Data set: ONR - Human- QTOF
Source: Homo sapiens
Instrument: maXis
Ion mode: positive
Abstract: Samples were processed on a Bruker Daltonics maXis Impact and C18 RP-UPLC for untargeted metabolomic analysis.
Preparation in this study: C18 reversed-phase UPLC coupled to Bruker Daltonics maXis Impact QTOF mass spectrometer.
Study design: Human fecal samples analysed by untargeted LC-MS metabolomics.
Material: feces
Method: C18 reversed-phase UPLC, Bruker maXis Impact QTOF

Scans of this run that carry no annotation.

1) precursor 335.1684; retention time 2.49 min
130.061/5
132.080/5
146.060/5
153.063/4
170.059/4
188.071/10
252.978/5
317.120/17
335.168/100

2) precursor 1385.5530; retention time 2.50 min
97.029/14
113.062/5
143.070/84
163.057/7
185.080/21
203.090/35
221.102/100
222.106/7
279.144/19
325.111/10
383.156/31
385.154/5
441.200/10
442.202/6

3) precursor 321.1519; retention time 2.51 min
171.099/12
303.141/100
304.144/11
305.144/2
321.151/23

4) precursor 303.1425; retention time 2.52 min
107.052/8
110.071/8
124.041/5
144.102/5
158.115/7
199.066/6
252.949/5
303.142/100

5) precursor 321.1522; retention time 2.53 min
171.100/9
303.142/100
304.145/11
305.147/2
321.153/30

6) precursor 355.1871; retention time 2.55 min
91.054/7
137.071/11
144.103/6
163.088/12
171.096/11
175.086/12
177.101/5
195.111/16
196.111/6
217.038/6
237.124/25
238.128/6
255.135/16
355.186/100

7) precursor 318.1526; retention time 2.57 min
130.065/2
171.099/9
188.070/3
303.141/100
304.144/5
318.151/19

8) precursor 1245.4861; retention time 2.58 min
863.346/4
1245.487/100

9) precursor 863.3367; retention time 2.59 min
140.066/2
143.065/2
241.140/2
243.083/2
243.123/3
463.184/2
550.200/4
863.337/100

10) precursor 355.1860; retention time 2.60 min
95.060/9
116.070/5
129.066/4
137.071/17
155.079/7
163.086/7
175.032/4
175.087/9
195.114/27
205.099/5
237.121/9
253.067/4
255.132/27
355.186/100

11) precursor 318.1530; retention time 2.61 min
171.100/4
188.070/3
303.141/100
304.146/5
318.152/27

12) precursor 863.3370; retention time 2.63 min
97.026/2
163.060/2
185.077/2
243.084/4
463.174/2
551.188/2
863.335/100

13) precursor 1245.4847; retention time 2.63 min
863.334/5
1083.405/3
1245.486/100

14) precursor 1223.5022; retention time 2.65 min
97.029/15
143.070/100
144.074/12
145.049/11
173.081/9
185.080/25
203.092/77
204.095/9
221.103/84
222.105/10
279.144/27
325.114/8
383.155/24
441.197/14

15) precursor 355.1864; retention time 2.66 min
70.066/3
99.043/4
101.059/4
130.085/3
137.070/14
155.079/6
163.088/9
175.085/10
195.114/13
237.124/8
255.135/23
256.135/4
337.175/4
355.186/100

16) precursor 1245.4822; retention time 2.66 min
863.335/9
1245.485/100

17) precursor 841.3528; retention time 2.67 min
97.028/7
101.059/7
127.039/5
143.070/100
144.073/6
145.048/7
161.081/21
167.070/9
185.081/23
203.092/22
221.102/11
243.124/8
261.136/11
279.146/6

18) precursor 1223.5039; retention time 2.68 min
97.028/10
113.059/8
127.039/7
143.070/100
145.050/10
155.069/7
185.081/30
203.091/74
221.103/97
222.107/7
279.144/21
325.114/13
383.154/22
441.195/17

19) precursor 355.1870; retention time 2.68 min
137.070/10
155.082/4
175.087/5
191.072/3
195.114/17
196.111/4
237.125/13
238.123/4
255.134/16
256.138/3
257.084/3
297.147/3
337.181/3
355.187/100

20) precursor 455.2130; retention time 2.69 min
110.068/5
116.071/15
122.060/7
140.068/6
167.090/6
195.077/64
196.077/9
223.071/100
224.075/8
232.146/5
245.113/5
294.143/12
305.156/16
349.185/39

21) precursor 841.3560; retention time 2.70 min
97.029/6
101.060/6
119.071/9
143.071/100
144.075/9
161.081/17
167.070/6
179.092/6
185.081/22
203.092/18
221.102/17
243.122/6
261.135/13
279.145/9

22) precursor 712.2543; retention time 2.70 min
249.082/13
292.082/24
301.086/22
321.102/78
350.125/29
402.124/13
411.134/25
431.148/38
431.654/14
492.157/13
521.179/32
602.708/13
622.222/17
712.254/100

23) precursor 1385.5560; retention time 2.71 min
97.028/7
143.070/91
145.049/7
173.081/8
185.081/19
203.091/47
204.095/8
221.102/100
222.105/15
279.145/19
325.117/17
383.154/37
441.196/20
603.246/9

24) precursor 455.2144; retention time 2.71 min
116.070/13
122.058/4
140.068/6
173.090/4
195.076/66
196.079/7
215.137/5
223.071/100
224.072/8
294.142/7
305.158/18
322.143/7
349.181/26
350.189/5

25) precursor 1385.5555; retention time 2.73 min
97.028/9
143.070/74
144.075/5
145.049/8
163.060/9
185.081/14
203.092/49
204.091/5
221.102/100
222.104/11
279.146/16
325.113/15
383.155/36
441.196/12

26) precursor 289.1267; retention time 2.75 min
72.082/7
84.079/6
86.098/19
119.083/5
120.042/5
143.117/21
144.046/7
152.053/5
154.081/5
175.120/6
177.104/5
188.074/5
287.202/5
289.125/100

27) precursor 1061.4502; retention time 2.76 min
97.028/9
113.059/17
127.040/8
143.070/100
144.073/7
145.049/9
155.070/18
185.080/51
203.092/84
204.093/10
221.102/53
222.104/6
279.145/40
383.156/10

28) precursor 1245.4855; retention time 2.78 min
203.093/4
539.237/2
631.237/3
822.787/2
863.338/2
1083.428/2
1245.484/100

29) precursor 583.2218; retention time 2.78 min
143.071/2
144.066/2
213.081/2
321.100/2
350.120/2
389.141/7
403.154/11
407.153/5
523.198/2
558.018/3
565.208/14
566.214/4
567.220/2
583.220/100

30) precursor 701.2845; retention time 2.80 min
97.028/7
140.069/16
143.070/17
185.081/6
203.091/6
221.103/4
243.083/12
365.104/3
423.147/2
521.212/5
585.195/4
625.239/3
644.019/8
701.285/100

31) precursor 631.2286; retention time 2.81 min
143.071/14
240.077/31
249.078/20
269.095/18
301.086/14
321.102/78
330.107/30
350.123/66
411.134/25
431.148/39
440.156/36
541.197/22
541.700/14
631.229/100

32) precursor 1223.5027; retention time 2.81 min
97.030/7
113.061/6
143.070/100
144.074/13
145.050/8
185.080/22
203.092/78
204.094/8
221.102/81
222.104/10
279.143/26
325.114/12
383.155/17
441.197/15

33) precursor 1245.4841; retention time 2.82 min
143.068/3
221.100/2
279.150/2
539.229/2
583.215/1
631.223/2
631.734/2
632.238/2
701.291/1
863.330/3
1083.443/3
1242.492/1
1242.964/1
1245.482/100

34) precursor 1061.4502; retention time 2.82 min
97.027/11
113.059/15
127.040/12
143.070/100
144.074/10
145.050/8
155.070/8
185.080/40
203.092/78
204.095/11
221.102/77
222.104/7
279.144/27
383.161/13

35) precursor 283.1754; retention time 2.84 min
87.045/6
89.060/100
133.086/30
134.091/3
137.069/4
162.092/9
165.066/11
177.069/3
177.113/7
204.102/19
205.106/3
219.113/6
222.115/3
247.106/4

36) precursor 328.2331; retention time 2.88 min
89.060/72
103.038/100
116.070/14
125.020/10
131.028/13
133.086/61
149.039/16
175.055/34
177.111/22
193.065/53
195.061/21
219.081/12
283.175/23
307.134/31

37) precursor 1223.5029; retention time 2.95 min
97.029/9
143.070/100
144.073/7
163.060/6
185.081/23
203.091/63
204.095/7
221.102/88
222.106/7
243.122/6
279.144/26
325.111/7
383.155/19
441.195/15

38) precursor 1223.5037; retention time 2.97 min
97.029/12
143.070/100
144.074/6
145.049/6
163.060/6
185.081/26
203.092/73
204.094/9
221.102/94
222.105/10
279.143/30
325.111/8
383.155/21
441.197/16

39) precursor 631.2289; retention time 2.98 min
143.070/21
240.074/48
249.079/20
301.084/19
321.103/62
330.105/24
350.123/83
411.135/18
431.148/18
437.236/14
440.154/33
521.179/24
541.198/18
631.228/100

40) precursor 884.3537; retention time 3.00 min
85.028/7
97.028/20
143.070/100
144.074/8
145.049/17
155.070/7
163.060/10
185.082/22
203.091/63
221.102/56
222.105/7
279.144/8
325.112/10
383.155/17

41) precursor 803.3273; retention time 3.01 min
97.028/28
113.060/10
117.054/7
127.039/10
143.070/100
144.074/8
145.049/16
155.070/7
163.059/7
173.081/8
185.082/24
203.092/70
221.103/45
383.153/7

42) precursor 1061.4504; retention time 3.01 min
97.028/9
113.060/8
143.070/100
161.080/7
179.091/6
185.081/33
203.091/59
204.096/6
221.102/47
222.106/6
243.124/8
261.132/7
279.144/33
383.153/6

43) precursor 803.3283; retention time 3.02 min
85.029/11
97.028/26
113.059/9
127.038/10
143.070/100
144.074/10
145.049/20
163.060/11
173.080/8
185.081/30
203.092/74
204.095/7
221.102/39
279.144/7

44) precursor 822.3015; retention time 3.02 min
97.028/13
143.071/25
185.081/15
203.091/14
221.102/12
321.104/26
330.107/12
350.123/13
411.134/9
431.149/17
521.182/16
541.198/15
631.224/13
822.301/100

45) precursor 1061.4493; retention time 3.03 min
113.059/6
143.070/100
144.074/11
161.081/11
185.080/29
203.092/53
221.102/43
222.107/7
243.124/11
261.133/10
279.143/32
280.146/6
383.155/9
441.195/6

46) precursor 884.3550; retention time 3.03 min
85.029/13
97.028/14
127.040/8
143.070/100
144.073/10
145.049/22
163.060/18
177.076/9
185.082/24
203.092/70
221.102/57
279.143/10
325.113/9
383.154/13

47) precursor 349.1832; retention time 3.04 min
86.099/2
109.066/3
110.070/5
129.101/3
130.064/2
144.084/2
150.090/2
154.068/2
196.096/3
244.097/2
289.116/3
331.137/2
347.167/30
349.183/100

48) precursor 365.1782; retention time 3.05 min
347.168/100
348.171/13
349.176/3
363.162/11
365.178/49

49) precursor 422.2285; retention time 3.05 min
83.049/4
100.075/23
101.060/65
102.061/3
118.086/96
119.090/6
119.119/3
124.075/5
136.075/18
137.081/3
164.070/100
165.074/12
182.081/35
183.086/4

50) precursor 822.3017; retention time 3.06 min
143.070/37
203.094/16
240.079/12
321.102/19
350.123/21
431.151/18
440.151/10
481.124/9
512.176/12
521.180/17
631.225/15
631.730/12
732.265/11
822.303/100

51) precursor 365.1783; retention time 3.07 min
347.168/100
348.171/14
349.170/3
363.163/4
365.178/46

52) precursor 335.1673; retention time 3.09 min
84.080/1
120.080/1
136.075/1
164.071/1
173.128/1
182.081/1
261.131/3
303.142/25
304.145/2
305.146/1
333.117/1
333.185/1
335.167/100

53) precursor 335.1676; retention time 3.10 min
261.132/3
303.142/83
304.144/9
335.168/100

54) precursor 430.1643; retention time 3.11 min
124.075/7
136.076/21
164.070/100
165.074/13
182.081/46
183.083/5
242.118/3
245.128/31
246.130/6
287.139/55
288.143/12
305.149/22
306.155/3
428.238/4

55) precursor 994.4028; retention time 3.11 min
97.028/20
143.070/100
144.075/8
145.049/12
163.060/9
173.081/9
185.080/28
203.092/84
221.102/78
222.107/8
279.145/13
325.114/12
383.154/25
441.197/10

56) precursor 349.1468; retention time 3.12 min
72.081/2
211.089/3
217.105/4
248.137/3
261.131/80
262.137/7
273.127/3
275.110/100
276.114/7
287.111/8
291.141/15
317.122/4
347.168/46
349.147/59

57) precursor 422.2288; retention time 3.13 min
83.049/4
100.075/22
101.060/56
102.062/2
118.086/78
119.090/5
130.087/2
136.076/17
164.070/100
165.074/14
182.081/29
183.083/4
407.188/2

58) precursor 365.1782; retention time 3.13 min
120.081/2
144.102/3
261.130/3
275.111/5
303.143/3
347.168/100
348.173/15
349.176/3
363.163/30
365.178/51

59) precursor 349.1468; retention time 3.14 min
110.072/2
209.167/2
211.088/3
217.105/12
231.084/3
243.080/3
261.131/100
262.135/10
275.112/31
276.113/3
287.109/3
291.141/12
347.168/23
349.148/46

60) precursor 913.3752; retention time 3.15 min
97.028/18
127.038/9
143.070/100
144.074/9
145.050/12
155.070/8
163.061/9
173.081/12
185.081/30
203.092/73
204.094/10
221.102/66
279.145/20
383.155/12

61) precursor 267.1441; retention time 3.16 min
84.079/6
89.060/14
117.054/100
120.082/7
141.023/12
149.023/17
149.106/7
159.033/14
160.037/14
165.107/8
171.044/6
175.116/9
177.046/11
186.055/11

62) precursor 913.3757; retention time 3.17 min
85.029/6
97.028/14
143.070/100
144.073/6
145.050/11
155.070/6
163.060/10
185.080/24
203.092/60
204.095/8
221.102/55
279.144/14
325.113/6
383.156/12

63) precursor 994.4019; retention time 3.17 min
85.029/9
97.029/15
143.070/100
144.073/8
145.049/12
163.059/12
173.081/7
185.080/24
203.092/72
221.103/79
279.144/20
325.112/17
383.156/21
441.193/14

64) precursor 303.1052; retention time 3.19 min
84.080/2
86.098/1
112.076/1
120.081/1
146.059/1
159.094/1
164.072/1
185.076/1
188.069/2
217.102/1
245.100/27
246.104/3
259.145/3
303.105/100

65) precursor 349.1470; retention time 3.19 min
84.082/5
173.079/13
187.057/7
187.106/8
208.074/5
217.104/21
231.084/12
243.082/5
261.131/7
291.141/34
292.145/7
331.128/6
347.166/13
349.147/100

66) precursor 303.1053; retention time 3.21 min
84.081/4
86.095/2
120.081/3
130.064/2
138.093/3
144.081/2
146.061/4
159.092/3
160.095/2
164.070/2
188.070/5
245.099/31
246.100/2
303.106/100

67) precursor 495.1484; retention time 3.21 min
142.939/1
221.105/1
239.088/1
249.099/2
265.104/1
267.109/1
276.141/1
327.141/1
331.170/1
375.200/17
376.204/3
415.194/2
493.170/3
495.149/100

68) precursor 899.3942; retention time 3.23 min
141.054/8
143.070/100
144.073/10
155.071/20
159.065/15
161.081/23
177.076/16
185.081/30
191.092/12
203.092/23
221.103/11
243.123/12
261.134/11
279.144/16

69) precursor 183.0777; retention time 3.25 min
98.976/10
100.991/100
113.036/14
119.002/46
124.991/11
126.044/21
136.075/14
139.052/30
143.001/16
145.017/96
161.013/11
161.064/15
163.028/77
181.039/23

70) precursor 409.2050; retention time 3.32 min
343.143/2
345.189/4
347.169/9
391.195/100
392.198/19
393.200/3
407.190/72
409.205/81

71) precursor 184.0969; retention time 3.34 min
79.054/16
80.050/14
81.057/21
94.066/8
96.044/11
96.081/43
97.053/14
106.066/28
110.060/84
124.075/100
125.081/9
136.077/8
138.092/45
166.087/8

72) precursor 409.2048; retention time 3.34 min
120.081/2
305.158/2
345.190/6
347.169/15
348.172/2
389.178/2
391.195/45
392.198/7
407.189/100
409.205/40

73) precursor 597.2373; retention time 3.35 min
309.170/2
393.212/2
403.159/9
421.167/2
435.224/3
537.219/4
551.175/25
552.174/3
579.228/12
580.224/3
594.183/3
595.166/14
595.288/2
597.236/100

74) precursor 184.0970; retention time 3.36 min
80.051/8
81.058/16
91.055/9
95.075/9
96.046/10
96.081/34
97.052/8
106.065/16
110.060/87
110.096/11
123.067/11
124.076/100
136.076/18
138.092/38

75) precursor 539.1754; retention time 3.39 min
239.090/1
419.226/13
420.229/2
437.238/1
459.217/1
537.199/1
539.175/100

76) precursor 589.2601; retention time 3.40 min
323.087/8
349.184/16
367.113/7
393.211/18
395.143/8
411.139/6
437.236/28
438.243/6
439.171/10
455.168/7
481.263/16
483.197/13
527.225/7
589.259/100

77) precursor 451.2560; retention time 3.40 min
84.080/27
120.081/30
130.086/50
147.112/41
164.071/38
180.102/32
182.082/17
204.063/100
305.156/48
329.148/26
347.171/17
349.184/59
391.193/29
449.192/14

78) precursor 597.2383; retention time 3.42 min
116.073/7
133.086/15
182.082/10
205.093/13
212.169/7
227.082/7
227.108/16
230.174/7
351.130/7
371.230/10
393.210/15
403.161/10
409.179/24
597.238/100

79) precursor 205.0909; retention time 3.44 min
100.991/63
113.036/9
117.039/13
119.002/28
126.044/25
137.013/10
139.051/48
143.002/13
145.018/100
161.065/49
163.028/90
181.039/25
183.079/19
189.044/60

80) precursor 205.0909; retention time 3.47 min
80.050/8
98.975/9
100.991/72
108.043/17
119.002/31
120.082/12
126.044/20
139.050/36
143.003/8
145.018/79
161.065/33
163.028/100
181.038/32
189.043/51

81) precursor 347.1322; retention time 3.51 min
84.081/1
180.104/2
187.144/1
275.110/1
289.127/46
290.130/4
331.171/1
347.132/100

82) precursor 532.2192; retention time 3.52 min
143.033/2
231.067/4
265.086/5
275.093/13
276.096/2
293.082/4
297.113/4
325.108/5
342.112/5
357.136/2
473.146/100
474.149/28
475.150/5
532.218/8

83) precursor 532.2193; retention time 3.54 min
201.124/3
231.066/4
265.088/4
275.094/11
276.099/2
293.083/4
297.113/5
325.107/6
342.112/6
357.135/3
473.146/100
474.149/25
475.153/5
532.217/8

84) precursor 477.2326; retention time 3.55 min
86.097/8
89.060/12
133.087/30
136.076/8
177.113/13
186.112/9
187.107/11
193.065/9
195.061/10
201.123/14
227.105/9
439.213/37
459.219/8
477.233/100

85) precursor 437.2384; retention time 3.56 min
227.105/2
437.239/100

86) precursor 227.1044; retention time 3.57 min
100.991/52
119.002/23
126.044/18
139.052/39
145.018/100
148.057/11
161.065/57
163.028/84
181.038/26
183.078/36
189.044/82
205.091/26
207.055/67
227.104/13

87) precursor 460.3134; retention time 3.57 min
89.060/43
133.086/100
149.039/8
175.054/27
177.113/39
193.066/51
195.061/33
219.081/12
263.108/16
307.135/9
415.255/33
416.258/8
439.213/24
460.314/9

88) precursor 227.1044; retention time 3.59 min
100.992/60
119.002/27
121.102/21
126.044/15
139.052/42
145.018/100
161.065/58
163.028/99
181.039/28
183.078/34
189.044/92
205.092/31
207.055/71
227.105/14

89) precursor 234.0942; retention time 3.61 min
100.991/42
115.008/21
117.038/21
119.001/19
126.044/36
139.052/91
145.018/79
148.057/28
161.065/100
163.028/53
183.078/56
189.044/42
205.091/37
207.056/31

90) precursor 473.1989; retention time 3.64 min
70.065/4
86.098/5
102.057/4
113.059/3
133.085/3
136.077/3
138.091/3
144.103/5
173.166/4
215.138/3
229.156/10
470.257/12
471.256/5
473.200/100

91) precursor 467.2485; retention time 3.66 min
349.185/1
407.191/7
408.196/1
435.223/1
465.196/15
467.249/100
